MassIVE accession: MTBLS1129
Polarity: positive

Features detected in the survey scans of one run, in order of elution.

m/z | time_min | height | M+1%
621.283 | 6.02 | 1.4e4 | 23
544.577 | 6.02 | 1.3e4 | -
459.355 | 6.02 | 7.9e3 | -
520.873 | 6.02 | 7.3e3 | -
582.294 | 6.02 | 6.3e3 | 27
588.312 | 6.02 | 6.2e3 | 38
703.576 | 6.02 | 5.4e3 | -
507.248 | 6.02 | 4.8e3 | -
645.282 | 6.02 | 3.8e3 | 28
319.194 | 6.02 | 3.3e3 | -
651.298 | 6.02 | 3.0e3 | -
296.294 | 6.02 | 2.6e3 | -
550.300 | 6.02 | 2.5e3 | 58
619.261 | 6.02 | 2.5e3 | -
642.249 | 6.02 | 2.4e3 | -
551.312 | 6.03 | 8.8e3 | 62
313.634 | 6.03 | 7.5e3 | 26
333.622 | 6.03 | 5.9e3 | 33
327.077 | 6.03 | 3.6e3 | -
281.645 | 6.03 | 3.4e3 | -
330.623 | 6.03 | 3.3e3 | -
314.306 | 6.03 | 2.7e3 | -
283.657 | 6.03 | 4.5e3 | -
626.271 | 6.03 | 2.7e3 | -
528.308 | 6.04 | 2.8e3 | -
279.229 | 6.04 | 2.5e3 | -
313.234 | 6.06 | 2.6e3 | -
399.772 | 6.06 | 2.5e3 | -
289.153 | 6.07 | 2.9e3 | -
790.554 | 6.07 | 2.6e3 | 45
370.356 | 6.07 | 5.7e3 | -
282.903 | 6.08 | 3.7e3 | -
239.966 | 6.09 | 8.0e3 | -
185.117 | 6.09 | 3.6e3 | -
257.979 | 6.10 | 2.9e3 | -
330.337 | 6.10 | 1.3e4 | 20
272.936 | 6.10 | 6.8e3 | -
282.907 | 6.10 | 4.1e3 | -
217.104 | 6.10 | 2.9e3 | -
256.954 | 6.10 | 2.6e3 | -
252.623 | 6.11 | 5.7e3 | 28
488.275 | 6.11 | 5.4e3 | -
504.239 | 6.11 | 5.2e3 | -
461.197 | 6.11 | 4.4e3 | 21
399.767 | 6.11 | 2.5e3 | -
386.327 | 6.11 | 3.8e3 | 34
448.341 | 6.12 | 1.6e4 | 28
229.142 | 6.12 | 2.7e3 | -
399.773 | 6.12 | 2.6e3 | -
437.194 | 6.12 | 2.4e3 | -
81.521 | 6.12 | 1.7e4 | -
235.169 | 6.12 | 1.0e4 | -
225.914 | 6.12 | 2.7e3 | -
592.293 | 6.13 | 5.4e3 | 32
149.081 | 6.13 | 2.8e3 | -
315.622 | 6.13 | 2.7e3 | -
273.646 | 6.13 | 1.8e4 | 28
550.289 | 6.13 | 3.5e3 | 32
332.336 | 6.13 | 2.8e3 | -
523.213 | 6.13 | 2.3e3 | -
505.203 | 6.14 | 3.6e3 | -
82.015 | 6.14 | 3.3e3 | -
283.630 | 6.14 | 3.0e3 | -
530.321 | 6.14 | 2.0e4 | 20
492.244 | 6.14 | 7.7e3 | -
449.197 | 6.14 | 4.5e3 | -
165.991 | 6.14 | 2.9e3 | -
538.248 | 6.14 | 2.5e3 | 29
245.615 | 6.15 | 1.6e4 | 24
490.223 | 6.15 | 1.6e4 | 24
476.274 | 6.15 | 1.0e4 | 23
447.181 | 6.15 | 7.2e3 | 22
254.621 | 6.15 | 5.8e3 | -
452.493 | 6.15 | 3.5e3 | -
570.354 | 6.15 | 1.5e4 | 28
434.267 | 6.15 | 1.2e4 | 24
246.623 | 6.15 | 1.1e4 | -
536.227 | 6.15 | 4.3e3 | 40
538.241 | 6.15 | 2.3e3 | 31
546.357 | 6.16 | 6.2e3 | 26
319.223 | 6.16 | 5.2e3 | 20
258.133 | 6.16 | 3.9e3 | -
327.232 | 6.16 | 3.5e3 | -
493.282 | 6.16 | 4.7e3 | 51
304.656 | 6.16 | 3.6e3 | 45
534.294 | 6.17 | 1.1e4 | 22
516.306 | 6.17 | 1.0e4 | 19
286.310 | 6.17 | 7.8e3 | 20
358.205 | 6.17 | 3.7e3 | -
578.277 | 6.17 | 2.6e3 | 43
125.083 | 6.17 | 2.5e3 | -
184.073 | 6.17 | 1.8e4 | -
309.624 | 6.17 | 1.5e4 | 28
335.190 | 6.17 | 1.0e4 | -
340.321 | 6.17 | 9.3e3 | -
603.296 | 6.17 | 8.1e3 | -
276.654 | 6.17 | 8.0e3 | -
266.638 | 6.17 | 7.4e3 | 34
459.247 | 6.17 | 6.4e3 | -
336.219 | 6.17 | 6.3e3 | -
496.745 | 6.17 | 6.1e3 | -
317.179 | 6.17 | 5.7e3 | -
301.635 | 6.17 | 5.2e3 | 41
564.313 | 6.17 | 5.1e3 | 38
268.301 | 6.17 | 4.1e3 | -
518.554 | 6.17 | 3.1e3 | -
295.192 | 6.17 | 2.3e3 | -
261.223 | 6.17 | 2.3e3 | -
597.281 | 6.18 | 1.0e4 | 29
240.099 | 6.18 | 7.4e3 | -
515.273 | 6.18 | 7.0e3 | -
515.815 | 6.18 | 4.4e3 | -
342.228 | 6.18 | 2.8e3 | -
318.625 | 6.18 | 2.5e3 | -
419.276 | 6.18 | 2.4e3 | -
417.259 | 6.18 | 3.8e3 | 35
239.966 | 6.20 | 7.1e3 | -
563.265 | 6.20 | 1.3e4 | 73
502.291 | 6.21 | 4.9e3 | 27
301.075 | 6.21 | 3.9e3 | -
259.631 | 6.21 | 3.9e3 | -
489.318 | 6.22 | 5.6e3 | -
229.139 | 6.22 | 2.9e3 | -
169.044 | 6.22 | 3.7e3 | -
282.907 | 6.23 | 3.6e3 | -
285.221 | 6.23 | 3.8e3 | -
343.226 | 6.23 | 3.4e3 | -
412.342 | 6.23 | 2.9e3 | -
273.955 | 6.23 | 2.7e3 | -
257.979 | 6.23 | 2.6e3 | -
332.329 | 6.24 | 8.7e3 | 22
184.003 | 6.24 | 8.1e3 | -
359.189 | 6.24 | 6.4e3 | -
184.984 | 6.24 | 3.7e3 | -
165.988 | 6.24 | 3.3e3 | -
256.954 | 6.24 | 2.8e3 | -
271.633 | 6.24 | 4.4e3 | -
526.287 | 6.24 | 4.2e3 | -
499.214 | 6.24 | 4.1e3 | -
371.265 | 6.24 | 4.1e3 | 48
282.903 | 6.24 | 3.6e3 | -
542.255 | 6.24 | 3.0e3 | 37
796.539 | 6.25 | 1.2e4 | 37
271.629 | 6.25 | 4.1e3 | -
627.529 | 6.25 | 2.7e3 | -
327.231 | 6.25 | 3.2e3 | -
532.387 | 6.25 | 3.1e3 | -
292.653 | 6.26 | 1.5e4 | 30
334.631 | 6.26 | 2.4e3 | 40
292.657 | 6.26 | 1.5e4 | 32
630.308 | 6.26 | 3.1e3 | 38
363.288 | 6.26 | 2.9e3 | -
757.468 | 6.27 | 7.5e3 | -
375.206 | 6.27 | 3.9e3 | -
297.260 | 6.27 | 2.8e3 | -
401.287 | 6.27 | 2.6e3 | -
336.309 | 6.27 | 1.4e4 | -
151.096 | 6.27 | 8.6e3 | -
555.235 | 6.27 | 7.9e3 | 20
569.337 | 6.27 | 7.6e3 | -
288.600 | 6.27 | 6.8e3 | -
329.208 | 6.27 | 6.4e3 | -
530.322 | 6.27 | 5.0e3 | 31
265.600 | 6.27 | 4.5e3 | -
297.603 | 6.27 | 3.1e3 | -
577.216 | 6.27 | 2.9e3 | -
808.584 | 6.27 | 2.9e3 | 52
401.292 | 6.27 | 2.7e3 | -
373.237 | 6.27 | 2.5e3 | -
538.244 | 6.28 | 1.8e4 | -
255.628 | 6.28 | 1.8e4 | 24
490.222 | 6.28 | 1.3e4 | 21
282.277 | 6.28 | 1.1e4 | -
510.214 | 6.28 | 6.3e3 | -
560.225 | 6.28 | 5.2e3 | -
492.741 | 6.28 | 5.1e3 | -
265.596 | 6.28 | 5.0e3 | -
380.335 | 6.28 | 5.0e3 | -
725.554 | 6.28 | 4.6e3 | 42
622.198 | 6.28 | 4.1e3 | 39
484.253 | 6.28 | 3.7e3 | 61
274.602 | 6.28 | 3.5e3 | -
352.305 | 6.28 | 3.3e3 | -
258.130 | 6.28 | 3.3e3 | -
561.145 | 6.28 | 3.3e3 | -
467.207 | 6.28 | 3.3e3 | -
485.263 | 6.28 | 3.2e3 | -
394.265 | 6.28 | 3.1e3 | -
500.273 | 6.28 | 3.0e3 | -
729.418 | 6.28 | 2.7e3 | -
512.212 | 6.28 | 2.5e3 | -
611.249 | 6.28 | 2.4e3 | -
353.162 | 6.28 | 2.3e3 | -
255.631 | 6.28 | 1.6e4 | 26
945.521 | 6.28 | 1.2e4 | 41
433.232 | 6.28 | 9.8e3 | 23
259.150 | 6.28 | 6.5e3 | -
472.213 | 6.28 | 6.4e3 | -
907.573 | 6.28 | 5.0e3 | 46
539.256 | 6.28 | 4.5e3 | -
365.132 | 6.28 | 4.3e3 | -
454.792 | 6.28 | 3.9e3 | -
474.262 | 6.28 | 3.5e3 | -
465.278 | 6.28 | 3.0e3 | 75
929.548 | 6.28 | 2.5e3 | -
603.298 | 6.29 | 1.9e4 | 24
259.147 | 6.29 | 6.7e3 | -
714.442 | 6.29 | 6.1e3 | 26
739.906 | 6.29 | 4.2e3 | 66
390.336 | 6.29 | 4.1e3 | -
619.263 | 6.29 | 3.4e3 | -
431.188 | 6.29 | 3.3e3 | -
691.463 | 6.29 | 2.8e3 | 60
513.263 | 6.29 | 1.5e4 | 43
505.277 | 6.29 | 6.5e3 | 52
482.736 | 6.30 | 6.5e3 | -
752.943 | 6.30 | 6.5e3 | 40
971.588 | 6.30 | 5.6e3 | 65
647.436 | 6.30 | 5.1e3 | -
472.768 | 6.30 | 5.0e3 | -
463.763 | 6.30 | 4.3e3 | -
792.430 | 6.30 | 3.4e3 | 75
760.927 | 6.30 | 3.4e3 | 65
296.056 | 6.30 | 2.5e3 | -
744.955 | 6.30 | 2.5e3 | 93
518.732 | 6.31 | 2.0e4 | -
310.125 | 6.31 | 1.2e4 | 10
993.119 | 6.31 | 5.2e3 | 45
685.392 | 6.31 | 3.9e3 | 40
159.947 | 6.31 | 3.3e3 | -
474.751 | 6.31 | 3.3e3 | 51
326.109 | 6.31 | 2.8e3 | -
564.314 | 6.31 | 2.1e4 | -
486.298 | 6.31 | 1.4e4 | 69
267.943 | 6.31 | 1.2e4 | -
177.957 | 6.31 | 1.1e4 | -
506.288 | 6.31 | 9.9e3 | -
277.665 | 6.31 | 6.3e3 | 34
595.260 | 6.31 | 6.0e3 | -
524.801 | 6.31 | 5.4e3 | 51
641.366 | 6.31 | 4.6e3 | 44
991.989 | 6.31 | 3.9e3 | -
336.221 | 6.31 | 3.9e3 | -
148.532 | 6.31 | 3.1e3 | -
926.518 | 6.31 | 2.9e3 | -
298.142 | 6.31 | 2.8e3 | -
771.965 | 6.31 | 2.7e3 | 72
200.973 | 6.31 | 2.5e3 | -
524.299 | 6.32 | 1.9e4 | 37
356.528 | 6.32 | 1.6e4 | 55
754.987 | 6.32 | 1.3e4 | 93
289.177 | 6.32 | 1.3e4 | 39
269.643 | 6.32 | 1.0e4 | -
515.545 | 6.32 | 1.0e4 | -
805.465 | 6.32 | 9.1e3 | 69
997.678 | 6.32 | 8.9e3 | 45
258.640 | 6.32 | 7.9e3 | -
450.356 | 6.32 | 7.6e3 | 29
602.273 | 6.32 | 7.2e3 | -
297.150 | 6.32 | 7.0e3 | -
517.312 | 6.32 | 6.5e3 | 34
788.984 | 6.32 | 5.8e3 | 94
557.289 | 6.32 | 5.6e3 | -
485.776 | 6.32 | 5.5e3 | -
522.796 | 6.32 | 5.4e3 | -
342.336 | 6.32 | 4.9e3 | 23
351.199 | 6.32 | 4.9e3 | 67
499.526 | 6.32 | 4.1e3 | -
566.310 | 6.32 | 3.9e3 | -
796.975 | 6.32 | 3.4e3 | -
291.617 | 6.32 | 3.3e3 | -
570.267 | 6.32 | 3.1e3 | -
564.771 | 6.32 | 2.9e3 | -
290.177 | 6.32 | 2.9e3 | -
773.962 | 6.32 | 2.7e3 | -
140.544 | 6.32 | 2.6e3 | -
268.318 | 6.32 | 2.5e3 | -
319.608 | 6.32 | 2.5e3 | -
765.976 | 6.32 | 2.0e4 | 92
269.647 | 6.32 | 1.1e4 | -
797.476 | 6.32 | 1.0e4 | 86
557.797 | 6.32 | 9.3e3 | 47
269.163 | 6.32 | 7.4e3 | -
374.188 | 6.32 | 6.8e3 | 39
603.411 | 6.32 | 6.4e3 | -
260.133 | 6.32 | 6.3e3 | -
565.784 | 6.32 | 6.1e3 | 21
302.135 | 6.32 | 5.8e3 | 52
543.276 | 6.32 | 4.1e3 | 46
483.238 | 6.32 | 3.4e3 | -
521.640 | 6.32 | 2.8e3 | 74
298.147 | 6.32 | 2.7e3 | -
475.216 | 6.33 | 2.1e4 | -
480.530 | 6.33 | 7.9e3 | -
534.790 | 6.33 | 6.6e3 | 28
565.316 | 6.33 | 6.0e3 | -
260.136 | 6.33 | 5.5e3 | -
462.296 | 6.33 | 4.4e3 | -
251.642 | 6.33 | 3.4e3 | 39
414.755 | 6.33 | 3.3e3 | 44
499.807 | 6.33 | 3.0e3 | -
136.931 | 6.33 | 2.7e3 | -
620.690 | 6.33 | 2.7e3 | -
314.030 | 6.33 | 2.5e3 | -
598.279 | 6.33 | 9.7e3 | -
445.373 | 6.33 | 5.3e3 | -
519.558 | 6.33 | 3.3e3 | -
768.003 | 6.33 | 2.8e3 | -
307.262 | 6.33 | 2.4e3 | -
301.635 | 6.34 | 1.4e4 | -
775.984 | 6.34 | 8.2e3 | 83
318.119 | 6.34 | 5.9e3 | -
586.305 | 6.34 | 5.7e3 | 32
664.246 | 6.34 | 3.9e3 | -
778.986 | 6.34 | 2.8e3 | 114
296.623 | 6.34 | 2.7e3 | -
810.482 | 6.34 | 2.3e3 | 83
240.102 | 6.34 | 5.9e3 | -
520.830 | 6.34 | 2.9e3 | -
559.384 | 6.35 | 9.5e3 | -
570.354 | 6.35 | 6.1e3 | 31
665.260 | 6.35 | 3.7e3 | -
321.208 | 6.35 | 3.0e3 | -
353.268 | 6.35 | 1.1e4 | -
576.655 | 6.35 | 5.5e3 | -
485.267 | 6.35 | 3.7e3 | -
604.298 | 6.35 | 3.3e3 | -
606.307 | 6.36 | 1.4e4 | 27
272.666 | 6.36 | 6.0e3 | 45
341.206 | 6.36 | 4.0e3 | -
504.343 | 6.36 | 3.9e3 | -
604.431 | 6.36 | 3.1e3 | -
299.170 | 6.36 | 2.9e3 | -
399.251 | 6.36 | 1.7e4 | -
532.622 | 6.36 | 7.1e3 | -
473.265 | 6.36 | 6.8e3 | -
365.136 | 6.36 | 6.5e3 | 23
560.414 | 6.36 | 5.2e3 | 27
409.232 | 6.36 | 5.1e3 | -
354.280 | 6.36 | 3.8e3 | -
314.642 | 6.36 | 2.7e3 | -
258.130 | 6.36 | 2.5e3 | -
82.019 | 6.36 | 2.5e3 | -
323.135 | 6.36 | 2.4e3 | 36
424.342 | 6.37 | 2.4e3 | -
229.142 | 6.37 | 2.3e3 | -
337.274 | 6.37 | 8.9e3 | 21
509.287 | 6.37 | 7.1e3 | -
553.315 | 6.37 | 6.4e3 | 25
488.583 | 6.37 | 4.7e3 | -
547.237 | 6.37 | 3.9e3 | 26
233.190 | 6.37 | 2.6e3 | -
516.386 | 6.38 | 8.4e3 | 25
315.180 | 6.38 | 4.6e3 | -
531.266 | 6.38 | 3.3e3 | -
301.216 | 6.38 | 3.0e3 | -
121.064 | 6.38 | 2.4e3 | -
149.082 | 6.38 | 2.4e3 | -
472.360 | 6.38 | 1.4e4 | 26
428.333 | 6.38 | 1.3e4 | 24
400.549 | 6.38 | 1.1e4 | -
356.279 | 6.38 | 5.4e3 | 31
435.308 | 6.38 | 5.1e3 | 61
465.261 | 6.38 | 5.1e3 | -
225.911 | 6.38 | 3.5e3 | -
437.197 | 6.38 | 3.4e3 | -
151.035 | 6.38 | 3.2e3 | -
405.471 | 6.38 | 2.6e3 | -
272.933 | 6.39 | 5.3e3 | -
232.927 | 6.39 | 4.7e3 | -
165.990 | 6.39 | 3.8e3 | -
231.908 | 6.39 | 3.4e3 | -
160.987 | 6.39 | 3.3e3 | -
185.116 | 6.39 | 2.9e3 | -
282.903 | 6.39 | 2.7e3 | -
463.264 | 6.39 | 2.3e3 | -
142.977 | 6.39 | 1.6e4 | -
255.945 | 6.39 | 9.7e3 | -
184.003 | 6.39 | 6.4e3 | -
384.307 | 6.39 | 6.3e3 | 22
295.226 | 6.39 | 3.9e3 | -
227.127 | 6.39 | 3.2e3 | -
510.355 | 6.39 | 3.2e3 | -
377.207 | 6.39 | 3.1e3 | -
258.623 | 6.39 | 2.8e3 | -
354.286 | 6.39 | 2.6e3 | -
438.296 | 6.39 | 2.5e3 | -
263.237 | 6.39 | 2.5e3 | -
218.151 | 6.39 | 2.5e3 | -
277.216 | 6.40 | 1.8e4 | 17
167.012 | 6.40 | 9.3e3 | -
466.291 | 6.40 | 6.5e3 | 22
530.326 | 6.40 | 6.4e3 | -
239.966 | 6.40 | 6.2e3 | -
198.941 | 6.40 | 4.1e3 | -
217.107 | 6.40 | 3.2e3 | -
100.957 | 6.40 | 2.7e3 | -
169.047 | 6.40 | 2.6e3 | -
143.996 | 6.40 | 1.6e4 | -
110.009 | 6.40 | 8.2e3 | 16
